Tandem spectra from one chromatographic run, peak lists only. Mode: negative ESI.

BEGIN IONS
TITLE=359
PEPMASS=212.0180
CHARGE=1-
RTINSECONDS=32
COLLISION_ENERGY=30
156.0114 23
148.1122 100
146.0965 46
141.0004 28
136.0426 22
92.0493 30
END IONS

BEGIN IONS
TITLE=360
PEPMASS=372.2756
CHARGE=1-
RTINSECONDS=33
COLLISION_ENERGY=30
239.9424 67
220.7761 100
218.7432 62
208.1328 73
196.1217 62
129.9832 83
98.0666 67
76.9809 83
END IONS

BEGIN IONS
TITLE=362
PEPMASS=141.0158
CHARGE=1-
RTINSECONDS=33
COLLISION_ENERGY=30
141.0196 100
93.2088 60
END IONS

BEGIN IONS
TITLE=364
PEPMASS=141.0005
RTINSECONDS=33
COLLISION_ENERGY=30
114.0084 100
110.6164 60
106.3223 70
70.3462 54
END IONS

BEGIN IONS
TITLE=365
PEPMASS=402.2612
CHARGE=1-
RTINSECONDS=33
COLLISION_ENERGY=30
392.0325 71
373.1801 62
220.7832 100
201.8134 64
94.0471 55
END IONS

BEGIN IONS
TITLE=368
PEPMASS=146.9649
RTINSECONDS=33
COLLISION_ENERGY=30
135.4852 95
108.3049 96
99.8402 100
END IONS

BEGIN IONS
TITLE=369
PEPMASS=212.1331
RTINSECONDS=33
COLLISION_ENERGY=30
156.0117 22
148.1122 100
146.0965 41
141.0004 30
136.0427 22
92.0493 28
END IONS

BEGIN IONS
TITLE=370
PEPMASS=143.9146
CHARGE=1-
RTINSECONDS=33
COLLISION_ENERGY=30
143.9148 5
117.8960 3
99.9247 100
END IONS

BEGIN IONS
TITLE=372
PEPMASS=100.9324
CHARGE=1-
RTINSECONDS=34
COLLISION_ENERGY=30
100.9321 100
85.8261 2
END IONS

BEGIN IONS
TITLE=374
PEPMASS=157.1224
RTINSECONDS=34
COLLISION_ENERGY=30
157.1225 100
130.0398 2
116.0244 1
114.9327 1
113.9251 12
98.9380 4
91.0288 1
89.0137 1
75.0074 1
END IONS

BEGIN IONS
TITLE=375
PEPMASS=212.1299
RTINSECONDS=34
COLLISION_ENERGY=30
156.0116 21
148.1121 100
146.0965 45
141.0005 31
136.0427 21
92.0493 25
END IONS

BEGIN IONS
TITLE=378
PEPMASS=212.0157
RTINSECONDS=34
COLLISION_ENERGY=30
156.0115 22
148.1122 100
146.0966 50
141.0006 31
136.0427 23
134.0269 5
92.0493 32
END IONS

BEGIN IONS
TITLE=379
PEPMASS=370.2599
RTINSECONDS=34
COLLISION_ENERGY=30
292.2267 37
214.1712 99
214.1462 100
153.6831 26
114.3849 27
74.3794 24
END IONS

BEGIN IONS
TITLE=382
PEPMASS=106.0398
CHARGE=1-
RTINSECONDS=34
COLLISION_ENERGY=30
106.0398 100
97.3396 3
72.5189 3
END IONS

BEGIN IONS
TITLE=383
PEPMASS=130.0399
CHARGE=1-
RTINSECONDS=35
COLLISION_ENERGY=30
130.0397 100
89.0128 33
END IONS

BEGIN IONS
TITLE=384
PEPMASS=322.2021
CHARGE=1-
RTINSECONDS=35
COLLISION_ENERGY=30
322.2041 100
224.1288 5
215.7993 7
215.7744 13
212.1291 5
194.0955 4
153.0900 4
141.0913 14
125.0961 4
108.0905 3
END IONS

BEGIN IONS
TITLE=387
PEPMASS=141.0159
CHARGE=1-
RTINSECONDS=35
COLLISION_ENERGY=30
141.0189 100
108.7526 72
96.4835 93
93.6053 84
87.6324 81
82.0364 75
END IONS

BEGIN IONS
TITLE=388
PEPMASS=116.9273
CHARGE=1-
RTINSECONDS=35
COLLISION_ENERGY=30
116.9272 100
99.9246 23
END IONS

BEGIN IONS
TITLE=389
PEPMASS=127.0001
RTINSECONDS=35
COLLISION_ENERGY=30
91.7876 100
90.0266 80
73.7680 93
END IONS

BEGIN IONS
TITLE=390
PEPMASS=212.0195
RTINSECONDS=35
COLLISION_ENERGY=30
156.0115 20
148.1122 100
146.0966 46
141.0005 27
136.0426 22
92.0493 28
END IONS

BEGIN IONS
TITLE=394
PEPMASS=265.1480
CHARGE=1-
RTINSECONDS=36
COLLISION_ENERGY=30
265.1480 100
96.9589 29
END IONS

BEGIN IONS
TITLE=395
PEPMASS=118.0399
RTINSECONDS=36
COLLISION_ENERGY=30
118.0396 100
100.9245 90
91.0288 49
END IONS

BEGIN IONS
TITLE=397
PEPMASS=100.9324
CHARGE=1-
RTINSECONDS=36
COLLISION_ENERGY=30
100.9323 100
94.5991 1
85.2991 2
72.5720 2
END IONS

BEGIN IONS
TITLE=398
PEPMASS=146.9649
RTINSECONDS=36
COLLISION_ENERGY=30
110.0189 77
95.8750 100
END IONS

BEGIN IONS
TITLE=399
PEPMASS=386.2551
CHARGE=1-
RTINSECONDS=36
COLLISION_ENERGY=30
308.2242 47
304.2507 14
214.2381 100
121.9921 13
102.8706 12
END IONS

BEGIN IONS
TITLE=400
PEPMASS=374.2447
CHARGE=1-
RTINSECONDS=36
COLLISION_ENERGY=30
374.3569 1
374.3314 1
374.2446 100
374.1558 1
374.1310 1
374.1006 1
END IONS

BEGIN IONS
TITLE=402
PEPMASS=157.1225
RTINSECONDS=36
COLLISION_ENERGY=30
157.1225 100
130.0399 7
116.0243 3
114.9329 3
113.9250 57
98.9378 16
93.0527 2
END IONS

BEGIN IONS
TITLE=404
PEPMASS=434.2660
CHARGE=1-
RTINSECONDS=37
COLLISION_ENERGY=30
374.2450 100
END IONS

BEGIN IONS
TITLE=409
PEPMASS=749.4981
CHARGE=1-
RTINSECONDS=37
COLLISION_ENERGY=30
374.2449 100
END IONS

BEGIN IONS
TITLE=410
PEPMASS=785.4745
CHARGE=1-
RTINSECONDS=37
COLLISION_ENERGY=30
735.1331 28
613.2403 29
611.1285 27
410.2210 100
374.2464 52
267.1961 34
220.7461 50
194.9417 22
END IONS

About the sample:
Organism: Homo sapiens
MS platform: Thermo Q Exactive HF hybrid Orbitrap
Sample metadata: material: iPSC-derived cardiomyocytes; time: 6 days; treatment: fatty acid supplementation; method: reversed phase C18, negative mode; genotype: HADHA knockout; mass range: lowmz
Title: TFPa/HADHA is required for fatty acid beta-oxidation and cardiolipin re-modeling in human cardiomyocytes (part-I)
